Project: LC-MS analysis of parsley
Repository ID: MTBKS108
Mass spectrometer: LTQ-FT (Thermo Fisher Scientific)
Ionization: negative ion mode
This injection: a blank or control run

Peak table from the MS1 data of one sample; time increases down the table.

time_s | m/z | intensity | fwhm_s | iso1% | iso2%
4734 | 422.258 | 1.0e3 | 28 | - | -
4734 | 452.232 | 8.2e2 | 55 | - | -
4734 | 424.273 | 7.7e2 | 33 | - | -
4740 | 690.909 | 2.4e3 | 11 | - | -
4740 | 552.725 | 1.2e3 | 25 | - | -
4740 | 425.184 | 7.6e2 | 19 | - | -
4740 | 506.106 | 7.4e2 | 33 | - | -
4743 | 325.141 | 8.2e2 | 17 | - | -
4745 | 343.267 | 7.3e2 | 33 | - | -
4748 | 359.262 | 1.8e3 | 50 | - | -
4748 | 229.181 | 7.5e2 | 28 | - | -
4751 | 467.232 | 1.1e3 | 67 | - | -
4756 | 502.499 | 1.5e3 | 14 | - | -
4756 | 318.219 | 8.0e2 | 17 | - | -
4756 | 313.238 | 7.2e2 | 28 | - | -
4759 | 789.629 | 2.1e3 | 14 | - | -
4759 | 1105.465 | 1.8e3 | 33 | - | -
4759 | 368.502 | 1.2e3 | 28 | - | -
4759 | 393.267 | 9.3e2 | 50 | - | -
4759 | 821.278 | 7.3e2 | 25 | - | -
4762 | 1165.990 | 1.5e3 | 19 | - | -
4762 | 373.241 | 8.9e2 | 55 | - | -
4762 | 519.964 | 7.8e2 | 44 | - | -
4765 | 439.273 | 1.3e3 | 111 | - | -
4765 | 502.491 | 1.3e3 | 33 | - | -
4765 | 325.145 | 8.5e2 | 64 | - | -
4765 | 390.276 | 8.0e2 | 22 | - | -
4767 | 614.154 | 2.6e3 | 39 | - | -
4767 | 552.742 | 2.2e3 | 86 | - | -
4767 | 422.266 | 1.4e3 | 141 | - | -
4767 | 425.187 | 9.0e2 | 17 | - | -
4767 | 251.250 | 7.3e2 | 33 | - | -
4770 | 407.265 | 1.0e3 | 83 | - | -
4770 | 812.406 | 8.1e2 | 58 | - | -
4770 | 331.249 | 7.4e2 | 33 | - | -
4773 | 552.728 | 2.5e3 | 11 | - | -
4773 | 789.603 | 2.2e3 | 64 | - | -
4773 | 1381.777 | 2.0e3 | 47 | - | -
4773 | 743.476 | 1.3e3 | 64 | - | -
4773 | 368.488 | 9.8e2 | 22 | - | -
4773 | 219.845 | 9.8e2 | 14 | - | -
4773 | 425.178 | 9.6e2 | 17 | - | -
4773 | 345.458 | 9.5e2 | 25 | - | -
4773 | 517.597 | 9.3e2 | 105 | - | -
4773 | 454.274 | 8.5e2 | 50 | - | -
4773 | 456.263 | 8.3e2 | 55 | - | -
4776 | 1348.943 | 1.8e3 | 11 | - | -
4776 | 330.980 | 1.2e3 | 47 | - | -
4776 | 484.127 | 7.7e2 | 116 | - | -
4779 | 285.032 | 1.7e3 | 22 | - | -
4779 | 371.226 | 1.4e3 | 78 | - | -
4779 | 339.236 | 1.1e3 | 53 | - | -
4781 | 520.090 | 1.3e3 | 111 | - | -
4781 | 614.104 | 1.0e3 | 17 | - | -
4781 | 502.465 | 1.0e3 | 31 | - | -
4781 | 450.225 | 8.8e2 | 75 | - | -
4781 | 331.231 | 8.3e2 | 33 | - | -
4784 | 375.257 | 1.4e3 | 181 | - | -
4784 | 395.239 | 1.3e3 | 138 | - | -
4784 | 520.086 | 1.1e3 | 25 | - | -
4784 | 1118.889 | 1.1e3 | 103 | - | -
4784 | 368.478 | 9.9e2 | 25 | - | -
4784 | 522.101 | 9.1e2 | 64 | - | -
4784 | 425.172 | 8.6e2 | 44 | - | -
4784 | 481.460 | 8.3e2 | 30 | - | -
4784 | 448.543 | 8.1e2 | 42 | - | -
4784 | 460.603 | 8.1e2 | 28 | - | -
4787 | 359.262 | 1.7e3 | 47 | - | -
4787 | 749.429 | 9.8e2 | 78 | - | -
4787 | 393.223 | 9.3e2 | 33 | - | -
4787 | 280.983 | 7.7e2 | 14 | - | -
4787 | 331.249 | 7.6e2 | 19 | - | -
4787 | 957.145 | 7.4e2 | 19 | - | -
4790 | 368.484 | 1.2e3 | 47 | - | -
4792 | 552.721 | 2.5e3 | 30 | - | -
4792 | 921.198 | 1.4e3 | 47 | - | -
4792 | 394.803 | 9.8e2 | 36 | - | -
4792 | 559.890 | 9.5e2 | 459 | - | -
4798 | 614.153 | 1.5e3 | 33 | - | -
4798 | 690.922 | 1.3e3 | 42 | - | -
4798 | 552.739 | 1.3e3 | 30 | - | -
4798 | 502.490 | 9.9e2 | 28 | - | -
4798 | 449.382 | 9.1e2 | 146 | - | -
4798 | 789.623 | 8.6e2 | 14 | - | -
4801 | 536.099 | 1.6e3 | 64 | - | -
4801 | 560.169 | 8.2e2 | 171 | - | -
4801 | 504.109 | 7.5e2 | 64 | - | -
4801 | 747.874 | 7.4e2 | 36 | - | -
4804 | 1105.418 | 1.8e3 | 50 | - | -
4804 | 805.507 | 1.3e3 | 25 | - | -
4804 | 482.426 | 1.3e3 | 69 | - | -
4804 | 339.236 | 9.1e2 | 33 | - | -
4804 | 263.203 | 8.1e2 | 17 | - | -
4804 | 392.292 | 8.0e2 | 119 | - | -
4806 | 359.262 | 1.4e3 | 36 | - | -
4809 | 957.140 | 9.6e2 | 17 | - | -
4809 | 345.459 | 9.2e2 | 19 | - | -
4809 | 527.077 | 9.1e2 | 199 | - | -
4809 | 425.181 | 8.8e2 | 19 | - | -
4809 | 963.545 | 7.9e2 | 64 | - | -
4812 | 552.729 | 2.2e3 | 33 | - | -
4812 | 1105.438 | 1.8e3 | 17 | - | -
4812 | 1107.679 | 1.2e3 | 36 | - | -
4812 | 325.138 | 9.0e2 | 55 | - | -
4812 | 794.476 | 8.3e2 | 61 | - | -
4815 | 397.254 | 1.4e3 | 58 | - | -
4815 | 368.486 | 1.1e3 | 17 | - | -
4820 | 519.964 | 8.4e2 | 55 | - | -
4823 | 614.161 | 2.2e3 | 14 | - | -
4823 | 1105.471 | 1.7e3 | 14 | - | -
4823 | 789.634 | 1.3e3 | 8 | - | -
4823 | 404.255 | 1.2e3 | 75 | - | -
4823 | 502.497 | 1.1e3 | 17 | - | -
4823 | 844.095 | 7.7e2 | 25 | - | -
4823 | 325.146 | 7.2e2 | 17 | - | -
4826 | 921.178 | 1.3e3 | 72 | - | -
4826 | 1107.696 | 1.1e3 | 25 | - | -
4831 | 438.252 | 1.3e3 | 64 | - | -
4831 | 640.968 | 1.2e3 | 78 | - | -
4831 | 812.406 | 8.2e2 | 33 | - | -
4834 | 368.479 | 1.1e3 | 36 | - | -
4834 | 420.242 | 9.1e2 | 69 | - | -
4834 | 252.075 | 8.2e2 | 39 | - | -
4834 | 485.283 | 7.1e2 | 25 | - | -
4837 | 325.184 | 1.9e3 | 104 | - | -
4837 | 518.088 | 1.1e3 | 72 | - | -
4840 | 453.252 | 1.5e3 | 209 | - | -
4840 | 229.181 | 7.5e2 | 83 | - | -
4842 | 502.474 | 1.5e3 | 28 | - | -
4842 | 395.239 | 1.1e3 | 98 | - | -
4842 | 325.132 | 1.0e3 | 44 | - | -
4842 | 311.168 | 8.7e2 | 55 | - | -
4851 | 552.709 | 2.3e3 | 22 | - | -
4851 | 622.957 | 1.7e3 | 31 | - | -
4851 | 345.448 | 1.2e3 | 50 | - | -
4851 | 368.473 | 1.2e3 | 46 | - | -
4851 | 325.127 | 1.1e3 | 19 | - | -
4851 | 394.796 | 1.1e3 | 28 | - | -
4851 | 425.165 | 1.0e3 | 65 | - | -
4853 | 435.242 | 2.4e3 | 403 | - | -
4853 | 521.221 | 8.1e2 | 33 | - | -
4853 | 501.016 | 7.5e2 | 35 | - | -
4853 | 521.095 | 7.1e2 | 19 | - | -
4856 | 552.729 | 2.3e3 | 22 | - | -
4856 | 502.482 | 1.7e3 | 22 | - | -
4856 | 408.287 | 9.7e2 | 60 | - | -
4859 | 496.985 | 2.4e3 | 22 | - | -
4859 | 417.231 | 1.5e3 | 91 | - | -
4859 | 563.544 | 8.3e2 | 70 | - | -
4859 | 519.339 | 7.5e2 | 16 | - | -
4862 | 1105.441 | 1.7e3 | 11 | - | -
4862 | 921.206 | 1.5e3 | 30 | - | -
4862 | 544.966 | 1.0e3 | 60 | - | -
4862 | 794.478 | 9.2e2 | 14 | - | -
4862 | 394.976 | 8.3e2 | 55 | - | -
4862 | 345.228 | 8.3e2 | 38 | - | -
4864 | 522.119 | 7.2e2 | 16 | - | -
4867 | 506.106 | 8.0e2 | 16 | - | -
4867 | 419.247 | 8.0e2 | 104 | - | -
4867 | 564.133 | 7.8e2 | 16 | - | -
4867 | 826.552 | 7.3e2 | 21 | - | -
4870 | 454.274 | 8.9e2 | 73 | - | -
4870 | 329.233 | 8.2e2 | 93 | - | -
4870 | 565.611 | 7.4e2 | 38 | - | -
4873 | 1105.407 | 2.2e3 | 44 | - | -
4873 | 1381.741 | 2.1e3 | 25 | - | -
4873 | 368.480 | 1.6e3 | 27 | - | -
4873 | 345.451 | 1.4e3 | 29 | - | -
4873 | 413.231 | 1.1e3 | 16 | - | -
4873 | 1129.425 | 1.0e3 | 43 | - | -
4873 | 325.134 | 9.9e2 | 87 | - | -
4873 | 670.716 | 9.7e2 | 46 | - | -
4873 | 520.844 | 8.4e2 | 16 | - | -
4873 | 559.019 | 8.2e2 | 38 | - | -
4875 | 789.592 | 2.3e3 | 24 | - | -
4875 | 542.990 | 1.4e3 | 21 | - | -
4875 | 470.243 | 1.3e3 | 32 | - | -
4875 | 394.801 | 1.0e3 | 104 | - | -
4875 | 229.181 | 7.9e2 | 73 | - | -
4878 | 1105.384 | 2.0e3 | 27 | - | -
4878 | 502.458 | 1.4e3 | 43 | - | -
4878 | 339.236 | 1.3e3 | 62 | - | -
4878 | 844.095 | 1.0e3 | 76 | - | -
4880 | 368.484 | 1.4e3 | 46 | - | -
4880 | 345.452 | 1.2e3 | 87 | - | -
4880 | 611.956 | 1.2e3 | 389 | - | -
4880 | 450.790 | 9.9e2 | 424 | - | -
4880 | 403.216 | 7.6e2 | 32 | - | -
4883 | 614.100 | 1.7e3 | 16 | - | -
4883 | 368.466 | 1.1e3 | 35 | - | -
4883 | 502.451 | 9.5e2 | 24 | - | -
4883 | 449.312 | 8.0e2 | 79 | - | -
4883 | 749.430 | 7.8e2 | 27 | - | -
4883 | 325.120 | 7.6e2 | 27 | - | -
4883 | 422.798 | 7.6e2 | 48 | - | -
4886 | 552.723 | 2.4e3 | 24 | - | -
4886 | 1381.758 | 2.2e3 | 46 | - | -
4886 | 1105.422 | 2.0e3 | 38 | - | -
4886 | 425.174 | 1.1e3 | 68 | - | -
4886 | 517.224 | 1.0e3 | 126 | - | -
